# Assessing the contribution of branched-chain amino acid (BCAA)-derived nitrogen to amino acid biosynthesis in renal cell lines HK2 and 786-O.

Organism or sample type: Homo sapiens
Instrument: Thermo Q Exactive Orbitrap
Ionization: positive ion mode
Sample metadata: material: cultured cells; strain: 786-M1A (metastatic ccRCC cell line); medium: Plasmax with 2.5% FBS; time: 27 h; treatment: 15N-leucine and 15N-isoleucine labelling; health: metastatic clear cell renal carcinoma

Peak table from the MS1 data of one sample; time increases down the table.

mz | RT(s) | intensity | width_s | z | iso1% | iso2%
129.127 | 536 | 9.1e4 | 70 | - | - | -
147.080 | 536 | 9.0e4 | 15 | - | - | -
125.071 | 537 | 2.4e5 | 117 | - | - | -
126.035 | 537 | 2.0e5 | 12 | - | - | -
248.112 | 537 | 2.0e5 | 19 | - | - | -
173.080 | 537 | 9.9e4 | 38 | - | - | -
225.134 | 537 | 9.5e4 | 47 | - | - | -
331.152 | 537 | 8.5e4 | 17 | - | - | -
401.194 | 537 | 8.3e4 | 20 | - | - | -
126.025 | 538 | 3.5e5 | 17 | - | - | -
316.283 | 538 | 2.2e5 | 112 | - | - | -
432.588 | 538 | 1.1e5 | 13 | - | - | -
462.145 | 538 | 1.1e5 | 93 | - | - | -
596.214 | 538 | 1.1e5 | 15 | - | - | -
126.029 | 538 | 9.4e4 | 10 | - | - | -
127.021 | 540 | 4.4e5 | 14 | - | - | -
213.093 | 540 | 3.3e5 | 36 | - | - | -
253.031 | 540 | 1.8e5 | 14 | - | - | -
648.060 | 540 | 1.8e5 | 13 | - | - | -
538.161 | 540 | 1.4e5 | 115 | - | - | -
155.117 | 540 | 1.2e5 | 91 | - | - | -
149.999 | 540 | 1.1e5 | 22 | - | - | -
626.078 | 540 | 1.0e5 | 9 | - | - | -
466.095 | 540 | 9.7e4 | 8 | - | - | -
154.086 | 540 | 8.9e4 | 37 | - | - | -
495.095 | 540 | 8.2e4 | 12 | - | - | -
484.105 | 541 | 8.1e5 | 14 | 1 | 15 | 12
143.048 | 541 | 6.9e5 | 17 | - | - | -
398.032 | 541 | 5.9e5 | 19 | - | - | -
108.011 | 541 | 5.0e5 | 18 | - | - | -
523.046 | 541 | 4.7e5 | 15 | - | - | -
212.086 | 541 | 3.6e5 | 27 | - | - | -
123.055 | 541 | 3.2e5 | 121 | - | - | -
215.094 | 541 | 2.3e5 | 33 | - | - | -
177.069 | 541 | 2.3e5 | 17 | - | - | -
246.021 | 541 | 1.9e5 | 22 | - | - | -
202.180 | 541 | 1.7e5 | 56 | - | - | -
117.067 | 541 | 1.5e5 | 14 | - | - | -
212.078 | 541 | 1.3e5 | 32 | - | - | -
187.999 | 541 | 1.3e5 | 18 | - | - | -
400.027 | 541 | 1.1e5 | 10 | - | - | -
316.161 | 541 | 1.1e5 | 21 | - | - | -
525.042 | 541 | 9.6e4 | 12 | - | - | -
413.997 | 541 | 9.2e4 | 9 | - | - | -
172.109 | 541 | 8.9e4 | 18 | - | - | -
146.165 | 542 | 9.7e5 | 19 | 1 | 12 | -
359.090 | 542 | 4.7e5 | 18 | - | - | -
420.014 | 542 | 3.9e5 | 22 | - | - | -
506.087 | 542 | 2.8e5 | 20 | - | - | -
189.030 | 542 | 2.3e5 | 19 | - | - | -
125.107 | 542 | 2.2e5 | 112 | - | - | -
545.028 | 542 | 2.2e5 | 18 | - | - | -
212.062 | 542 | 2.0e5 | 24 | - | - | -
127.019 | 542 | 1.9e5 | 17 | - | - | -
376.050 | 542 | 1.8e5 | 12 | - | - | -
273.017 | 542 | 1.8e5 | 15 | - | - | -
501.064 | 542 | 1.3e5 | 13 | - | - | -
300.201 | 542 | 1.1e5 | 102 | - | - | -
212.009 | 542 | 1.1e5 | 20 | - | - | -
308.090 | 542 | 9.1e4 | 17 | - | - | -
350.112 | 543 | 5.5e5 | 24 | - | - | -
194.117 | 543 | 5.1e5 | 115 | - | - | -
126.017 | 543 | 3.5e5 | 19 | - | - | -
136.061 | 543 | 3.0e5 | 116 | - | - | -
570.177 | 543 | 2.4e5 | 17 | - | - | -
237.910 | 543 | 2.3e5 | 65 | - | - | -
148.042 | 543 | 2.1e5 | 17 | - | - | -
670.042 | 543 | 1.7e5 | 17 | 1 | 42 | -
289.256 | 543 | 1.5e5 | 110 | - | - | -
567.010 | 543 | 1.5e5 | 19 | - | - | -
421.597 | 543 | 1.4e5 | 13 | - | - | -
193.133 | 543 | 1.4e5 | 107 | - | - | -
609.119 | 543 | 1.3e5 | 10 | - | - | -
692.023 | 543 | 1.2e5 | 15 | - | - | -
172.133 | 543 | 1.1e5 | 110 | - | - | -
236.149 | 543 | 1.1e5 | 28 | - | - | -
188.091 | 543 | 8.3e4 | 92 | - | - | -
233.914 | 545 | 1.0e6 | 86 | - | - | -
157.169 | 545 | 7.1e5 | 128 | - | - | -
315.157 | 545 | 6.7e5 | 29 | - | - | -
332.998 | 545 | 3.1e5 | 116 | - | - | -
212.127 | 545 | 2.4e5 | 22 | - | - | -
322.153 | 545 | 2.2e5 | 33 | - | - | -
232.040 | 545 | 2.0e5 | 28 | - | - | -
126.037 | 545 | 1.7e5 | 9 | - | - | -
251.175 | 545 | 1.5e5 | 68 | - | - | -
237.195 | 545 | 1.3e5 | 61 | - | - | -
252.047 | 545 | 1.2e5 | 10 | - | - | -
382.199 | 545 | 1.1e5 | 13 | - | - | -
189.123 | 545 | 1.1e5 | 79 | - | - | -
179.127 | 545 | 9.1e4 | 8 | - | - | -
109.064 | 545 | 8.9e4 | 91 | - | - | -
176.989 | 545 | 8.8e4 | 14 | - | - | -
176.091 | 545 | 8.4e4 | 29 | - | - | -
211.169 | 545 | 8.2e4 | 38 | - | - | -
232.190 | 546 | 2.8e5 | 111 | - | - | -
217.069 | 546 | 2.0e5 | 33 | - | - | -
196.063 | 546 | 1.1e5 | 10 | - | - | -
227.102 | 546 | 1.1e5 | 53 | - | - | -
160.096 | 546 | 1.1e5 | 104 | - | - | -
215.022 | 546 | 1.1e5 | 13 | - | - | -
346.030 | 547 | 2.2e5 | 112 | - | - | -
244.117 | 547 | 1.2e5 | 69 | - | - | -
106.086 | 549 | 4.1e5 | 24 | - | - | -
139.086 | 549 | 1.1e5 | 13 | - | - | -
344.227 | 549 | 1.0e5 | 56 | - | - | -
111.055 | 549 | 9.2e4 | 89 | - | - | -
168.068 | 549 | 9.0e4 | 33 | - | - | -
90.055 | 550 | 1.1e6 | 4 | - | - | -
98.984 | 550 | 7.0e5 | 8 | - | - | -
294.999 | 550 | 2.2e5 | 24 | - | - | -
218.061 | 550 | 1.3e5 | 13 | - | - | -
245.149 | 550 | 1.2e5 | 106 | - | - | -
178.107 | 550 | 9.7e4 | 13 | - | - | -
215.163 | 550 | 9.3e4 | 65 | - | - | -
150.026 | 550 | 8.7e4 | 35 | - | - | -
226.106 | 550 | 8.5e4 | 18 | - | - | -
86.060 | 551 | 9.3e5 | 68 | - | - | -
88.075 | 551 | 6.5e5 | 8 | - | - | -
316.981 | 551 | 2.9e5 | 17 | - | - | -
105.953 | 551 | 1.3e5 | 83 | - | - | -
588.991 | 551 | 1.2e5 | 10 | - | - | -
306.253 | 551 | 1.2e5 | 12 | - | - | -
254.993 | 551 | 1.1e5 | 19 | - | - | -
610.974 | 551 | 1.0e5 | 10 | - | - | -
173.092 | 551 | 9.2e4 | 14 | - | - | -
247.226 | 551 | 9.2e4 | 18 | - | - | -
159.065 | 551 | 8.5e4 | 91 | - | - | -
112.087 | 551 | 8.4e4 | 26 | - | - | -
116.070 | 553 | 1.1e6 | 6 | - | - | -
169.985 | 553 | 7.8e5 | 32 | - | - | -
114.055 | 553 | 2.4e5 | 11 | - | - | -
152.128 | 553 | 1.5e5 | 107 | - | - | -
306.180 | 553 | 1.5e5 | 106 | - | - | -
136.075 | 554 | 8.3e5 | 24 | - | - | -
209.978 | 554 | 1.9e5 | 12 | - | - | -
128.070 | 554 | 1.6e5 | 111 | - | - | -
129.138 | 554 | 1.6e5 | 50 | - | - | -
230.095 | 554 | 1.6e5 | 9 | - | - | -
245.112 | 554 | 1.2e5 | 17 | - | - | -
189.086 | 554 | 1.2e5 | 6 | - | - | -
217.106 | 555 | 5.7e5 | 126 | - | - | -
203.052 | 555 | 4.2e5 | 10 | - | - | -
335.094 | 555 | 3.1e5 | 13 | - | - | -
427.087 | 555 | 1.9e5 | 11 | - | - | -
376.268 | 555 | 1.8e5 | 6 | - | - | -
234.133 | 555 | 1.8e5 | 112 | - | - | -
98.984 | 556 | 7.3e5 | 6 | - | - | -
188.175 | 556 | 4.1e5 | 68 | - | - | -
416.054 | 556 | 2.5e5 | 9 | - | - | -
101.115 | 556 | 1.6e5 | 93 | - | - | -
88.075 | 558 | 7.4e5 | 6 | - | - | -
157.073 | 558 | 4.6e5 | 10 | - | - | -
128.953 | 558 | 3.8e5 | 11 | - | - | -
193.143 | 559 | 4.2e5 | 141 | - | - | -
131.081 | 561 | 5.6e5 | 11 | - | - | -
115.050 | 561 | 4.6e5 | 9 | - | - | -
87.078 | 563 | 6.3e5 | 9 | - | - | -
98.984 | 564 | 6.6e5 | 8 | - | - | -
91.988 | 566 | 2.8e5 | 25 | - | - | -
87.078 | 568 | 7.4e5 | 14 | - | - | -
264.142 | 568 | 4.1e5 | 13 | - | - | -
578.415 | 568 | 2.9e5 | 10 | - | - | -
416.196 | 569 | 8.7e5 | 6 | - | - | -
496.215 | 569 | 3.5e5 | 9 | - | - | -
235.024 | 570 | 9.9e5 | 7 | - | - | -
124.998 | 573 | 1.1e6 | 17 | - | - | -
116.070 | 574 | 1.0e6 | 7 | - | - | -
646.280 | 574 | 8.6e5 | 7 | - | - | -
673.297 | 574 | 7.9e5 | 11 | - | - | -
114.127 | 575 | 1.1e6 | 50 | - | - | -
258.059 | 575 | 1.1e6 | 6 | - | - | -
142.159 | 575 | 6.4e5 | 63 | - | - | -
86.095 | 575 | 5.6e5 | 10 | - | - | -
261.604 | 576 | 9.8e5 | 10 | - | - | -
98.984 | 576 | 8.1e5 | 10 | - | - | -
622.247 | 578 | 9.8e5 | 15 | - | - | -
553.167 | 578 | 8.7e5 | 9 | - | - | -
285.108 | 579 | 6.7e5 | 16 | - | - | -
748.279 | 580 | 8.1e5 | 10 | - | - | -
440.059 | 580 | 5.8e5 | 11 | - | - | -
124.999 | 581 | 1.0e6 | 5 | - | - | -
302.073 | 581 | 7.1e5 | 12 | - | - | -
221.018 | 581 | 6.7e5 | 20 | - | - | -
149.117 | 581 | 5.4e5 | 58 | - | - | -
384.065 | 581 | 4.3e5 | 7 | - | - | -
473.167 | 583 | 7.7e5 | 14 | - | - | -
258.083 | 583 | 7.4e5 | 6 | - | - | -
610.181 | 583 | 1.9e5 | 11 | - | - | -
469.196 | 584 | 6.9e5 | 11 | - | - | -
105.110 | 584 | 4.4e5 | 10 | - | - | -
288.224 | 585 | 5.5e5 | 14 | - | - | -
270.147 | 585 | 3.2e5 | 10 | - | - | -
332.004 | 586 | 3.4e5 | 13 | - | - | -
394.351 | 586 | 3.1e5 | 5 | - | - | -
82.052 | 586 | 1.2e5 | 5 | - | - | -
156.095 | 588 | 1.2e5 | 6 | - | - | -
91.058 | 588 | 1.2e5 | 8 | - | - | -
98.984 | 589 | 8.3e5 | 38 | - | - | -
156.069 | 589 | 4.1e5 | 5 | - | - | -
156.056 | 589 | 2.4e5 | 6 | - | - | -
239.148 | 589 | 1.3e5 | 10 | - | - | -
111.055 | 590 | 3.1e5 | 21 | - | - | -
313.174 | 590 | 2.1e5 | 11 | - | - | -
236.149 | 590 | 9.8e4 | 14 | - | - | -
158.096 | 590 | 9.4e4 | 14 | - | - | -
157.073 | 591 | 6.4e5 | 23 | - | - | -
195.122 | 591 | 4.1e5 | 42 | - | - | -
162.112 | 591 | 4.0e5 | 5 | - | - | -
526.430 | 591 | 2.4e5 | 18 | - | - | -
482.403 | 591 | 2.4e5 | 44 | - | - | -
118.086 | 591 | 2.1e5 | 6 | - | - | -
164.136 | 591 | 1.5e5 | 18 | - | - | -
151.032 | 591 | 1.4e5 | 14 | - | - | -
335.094 | 591 | 1.3e5 | 6 | - | - | -
132.118 | 593 | 7.1e5 | 13 | - | - | -
350.112 | 593 | 4.5e5 | 32 | - | - | -
180.159 | 593 | 3.0e5 | 16 | - | - | -
346.030 | 593 | 2.6e5 | 38 | - | - | -
81.044 | 593 | 2.0e5 | 25 | - | - | -
166.097 | 593 | 2.0e5 | 10 | - | - | -
112.087 | 593 | 1.9e5 | 15 | - | - | -
354.283 | 593 | 1.8e5 | 19 | - | - | -
152.128 | 593 | 1.5e5 | 10 | - | - | -
235.024 | 593 | 1.2e5 | 6 | - | - | -
139.050 | 594 | 2.2e5 | 11 | - | - | -
156.085 | 594 | 1.7e5 | 8 | - | - | -
257.149 | 594 | 1.5e5 | 8 | - | - | -
212.083 | 595 | 2.9e5 | 16 | - | - | -
375.197 | 595 | 1.9e5 | 9 | - | - | -
256.165 | 595 | 1.7e5 | 19 | - | - | -
332.184 | 596 | 4.1e5 | 43 | - | - | -
105.074 | 596 | 3.7e5 | 18 | - | - | -
132.120 | 596 | 3.4e5 | 5 | - | - | -
438.377 | 596 | 3.0e5 | 43 | - | - | -
245.149 | 596 | 2.1e5 | 40 | - | - | -
207.158 | 596 | 1.5e5 | 45 | - | - | -
165.113 | 596 | 1.4e5 | 35 | - | - | -
158.080 | 598 | 3.0e5 | 28 | - | - | -
222.169 | 598 | 2.4e5 | 19 | - | - | -
240.170 | 598 | 1.6e5 | 11 | - | - | -
227.102 | 598 | 1.6e5 | 14 | - | - | -
138.066 | 598 | 1.4e5 | 33 | - | - | -
405.198 | 598 | 8.7e4 | 9 | - | - | -
263.073 | 599 | 3.2e5 | 13 | - | - | -
130.086 | 599 | 2.7e5 | 35 | - | - | -
262.143 | 599 | 1.5e5 | 28 | - | - | -
129.127 | 599 | 8.9e4 | 9 | - | - | -
210.169 | 599 | 8.4e4 | 10 | - | - | -
147.094 | 600 | 4.9e5 | 8 | - | - | -
130.064 | 600 | 4.0e5 | 8 | - | - | -
253.014 | 600 | 1.7e5 | 19 | - | - | -
512.414 | 600 | 1.6e5 | 25 | - | - | -
172.115 | 601 | 7.7e5 | 252 | - | - | -
102.055 | 601 | 6.1e5 | 14 | - | - | -
279.158 | 601 | 5.3e5 | 44 | - | - | -
234.133 | 601 | 2.6e5 | 28 | - | - | -
88.112 | 601 | 2.5e5 | 10 | - | - | -
117.091 | 601 | 1.9e5 | 17 | - | - | -
446.166 | 601 | 1.9e5 | 13 | - | - | -
232.040 | 601 | 1.8e5 | 16 | - | - | -
228.268 | 601 | 1.1e5 | 34 | - | - | -
448.141 | 603 | 6.1e5 | 13 | - | - | -
125.071 | 603 | 2.4e5 | 30 | - | - | -
146.092 | 603 | 1.9e5 | 11 | - | - | -
282.096 | 603 | 1.8e5 | 8 | - | - | -
315.126 | 603 | 1.6e5 | 6 | - | - | -
191.040 | 604 | 9.0e5 | 16 | - | - | -
358.163 | 604 | 6.1e5 | 10 | - | - | -
380.145 | 604 | 4.4e5 | 10 | - | - | -
213.021 | 604 | 2.0e5 | 16 | - | - | -
147.071 | 605 | 9.8e5 | 14 | - | - | -
130.055 | 605 | 8.6e5 | 13 | 1 | 18 | 86
130.046 | 605 | 6.8e5 | 11 | - | - | -
147.095 | 605 | 5.5e5 | 14 | - | - | -
131.047 | 605 | 4.3e5 | 15 | - | - | -
185.032 | 605 | 4.2e5 | 16 | - | - | -
130.066 | 605 | 4.1e5 | 8 | - | - | -
132.085 | 605 | 4.0e5 | 14 | - | - | -
367.163 | 605 | 3.9e5 | 26 | - | - | -
147.086 | 605 | 3.0e5 | 14 | - | - | -
258.098 | 605 | 3.0e5 | 11 | - | - | -
147.028 | 605 | 2.7e5 | 15 | - | - | -
147.065 | 605 | 2.2e5 | 16 | - | - | -
130.059 | 605 | 2.2e5 | 8 | - | - | -
537.164 | 605 | 2.2e5 | 28 | - | - | -
388.226 | 605 | 1.8e5 | 25 | - | - | -
189.123 | 605 | 1.6e5 | 14 | - | - | -
112.069 | 605 | 9.0e4 | 13 | - | - | -
151.047 | 606 | 1.0e6 | 16 | - | - | -
132.090 | 606 | 6.3e5 | 14 | - | - | -
152.031 | 606 | 6.2e5 | 15 | - | - | -
402.127 | 606 | 5.6e5 | 16 | - | - | -
193.143 | 606 | 3.8e5 | 50 | - | - | -
148.082 | 606 | 3.2e5 | 18 | - | - | -
90.091 | 606 | 3.1e5 | 32 | - | - | -
359.090 | 606 | 3.0e5 | 10 | - | - | -
129.138 | 606 | 2.5e5 | 29 | - | - | -
427.152 | 606 | 2.0e5 | 11 | - | - | -
89.071 | 606 | 1.8e5 | 25 | - | - | -
128.143 | 606 | 1.6e5 | 27 | - | - | -
130.039 | 606 | 1.3e5 | 13 | - | - | -
345.074 | 606 | 8.4e4 | 10 | - | - | -
130.064 | 608 | 4.1e5 | 10 | - | - | -
129.066 | 608 | 3.4e5 | 14 | - | - | -
177.024 | 608 | 1.9e5 | 14 | - | - | -
115.094 | 608 | 1.8e5 | 19 | - | - | -
147.058 | 609 | 5.2e5 | 10 | - | - | -
132.096 | 609 | 3.1e5 | 9 | - | - | -
106.086 | 609 | 2.7e5 | 27 | - | - | -
147.089 | 609 | 2.3e5 | 9 | - | - | -
317.192 | 609 | 2.1e5 | 6 | - | - | -
239.148 | 609 | 1.8e5 | 29 | - | - | -
220.181 | 609 | 1.6e5 | 28 | - | - | -
103.086 | 609 | 1.3e5 | 35 | - | - | -
155.042 | 610 | 5.9e5 | 17 | - | - | -
130.035 | 610 | 3.6e5 | 10 | - | - | -
147.983 | 610 | 2.8e5 | 42 | - | - | -
134.057 | 610 | 1.9e5 | 10 | - | - | -
130.061 | 610 | 1.8e5 | 9 | - | - | -
147.126 | 610 | 1.8e5 | 11 | - | - | -
142.122 | 610 | 1.7e5 | 28 | - | - | -
130.010 | 610 | 1.6e5 | 6 | - | - | -
151.096 | 611 | 3.2e5 | 28 | - | - | -
251.069 | 611 | 2.8e5 | 18 | - | - | -
156.070 | 611 | 2.4e5 | 18 | - | - | -
108.080 | 611 | 2.3e5 | 15 | - | - | -
236.112 | 611 | 1.9e5 | 31 | - | - | -
251.174 | 611 | 1.6e5 | 19 | - | - | -
173.080 | 611 | 1.5e5 | 15 | - | - | -
432.067 | 611 | 1.2e5 | 16 | - | - | -
235.153 | 611 | 1.2e5 | 15 | - | - | -
99.055 | 613 | 2.4e5 | 25 | - | - | -
202.180 | 613 | 2.2e5 | 22 | - | - | -
392.286 | 613 | 1.6e5 | 13 | - | - | -
164.136 | 613 | 1.5e5 | 18 | - | - | -
247.166 | 613 | 1.2e5 | 15 | - | - | -
496.419 | 613 | 1.2e5 | 24 | - | - | -
157.097 | 613 | 1.1e5 | 5 | - | - | -
167.106 | 613 | 1.1e5 | 14 | - | - | -
538.162 | 613 | 1.0e5 | 26 | - | - | -
235.912 | 614 | 1.0e6 | 58 | - | - | -
405.208 | 614 | 8.9e5 | 20 | - | - | -
88.075 | 614 | 7.7e5 | 37 | - | - | -
164.066 | 614 | 3.2e5 | 19 | - | - | -
380.336 | 614 | 1.4e5 | 14 | - | - | -
152.128 | 614 | 1.3e5 | 8 | - | - | -
350.325 | 614 | 1.3e5 | 25 | - | - | -
170.096 | 614 | 1.2e5 | 13 | - | - | -
142.117 | 614 | 1.2e5 | 10 | - | - | -
225.134 | 614 | 1.1e5 | 5 | - | - | -
300.200 | 614 | 1.1e5 | 20 | - | - | -
462.145 | 614 | 1.1e5 | 12 | - | - | -
87.055 | 614 | 1.0e5 | 20 | - | - | -
217.069 | 614 | 1.0e5 | 14 | - | - | -
132.061 | 615 | 6.0e5 | 5 | - | - | -
198.185 | 615 | 2.1e5 | 18 | - | - | -
280.164 | 615 | 1.6e5 | 11 | - | - | -
125.090 | 615 | 1.5e5 | 8 | - | - | -
160.096 | 615 | 1.2e5 | 6 | - | - | -
199.180 | 615 | 1.2e5 | 6 | - | - | -
187.999 | 615 | 1.1e5 | 10 | - | - | -
109.101 | 615 | 1.1e5 | 32 | - | - | -
155.106 | 615 | 1.1e5 | 11 | - | - | -
146.081 | 615 | 1.0e5 | 15 | - | - | -
157.028 | 615 | 9.9e4 | 14 | - | - | -
309.202 | 617 | 2.6e5 | 18 | - | - | -
310.234 | 617 | 2.5e5 | 22 | - | - | -
151.032 | 617 | 2.1e5 | 18 | - | - | -
122.096 | 617 | 2.0e5 | 15 | - | - | -
416.054 | 617 | 1.7e5 | 11 | - | - | -
126.136 | 617 | 1.6e5 | 5 | - | - | -
418.051 | 617 | 1.4e5 | 11 | - | - | -
159.065 | 617 | 1.1e5 | 18 | - | - | -
178.107 | 617 | 1.0e5 | 10 | - | - | -
237.169 | 617 | 1.0e5 | 26 | - | - | -
155.117 | 617 | 9.9e4 | 18 | - | - | -
158.096 | 617 | 9.6e4 | 14 | - | - | -
137.984 | 617 | 9.6e4 | 15 | - | - | -
128.953 | 618 | 8.4e5 | 15 | - | - | -
276.195 | 618 | 6.1e5 | 49 | 1 | 20 | -
172.096 | 618 | 2.6e5 | 35 | - | - | -
234.917 | 618 | 2.4e5 | 14 | - | - | -
163.053 | 618 | 2.0e5 | 18 | - | - | -
202.921 | 618 | 1.8e5 | 10 | - | - | -
257.149 | 618 | 1.5e5 | 20 | - | - | -
155.046 | 618 | 1.3e5 | 9 | - | - | -
235.168 | 618 | 9.7e4 | 10 | - | - | -
177.112 | 618 | 9.3e4 | 13 | - | - | -
180.044 | 619 | 3.5e5 | 34 | - | - | -
177.054 | 619 | 2.0e5 | 32 | - | - | -
253.179 | 619 | 1.9e5 | 18 | - | - | -
127.086 | 619 | 1.7e5 | 22 | - | - | -
154.086 | 619 | 1.2e5 | 14 | - | - | -
168.945 | 619 | 1.2e5 | 8 | - | - | -
156.101 | 619 | 1.0e5 | 13 | - | - | -
189.178 | 619 | 8.1e4 | 11 | - | - | -
87.044 | 620 | 8.1e5 | 15 | - | - | -
88.075 | 620 | 7.0e5 | 6 | - | - | -
91.058 | 620 | 3.8e5 | 14 | - | - | -
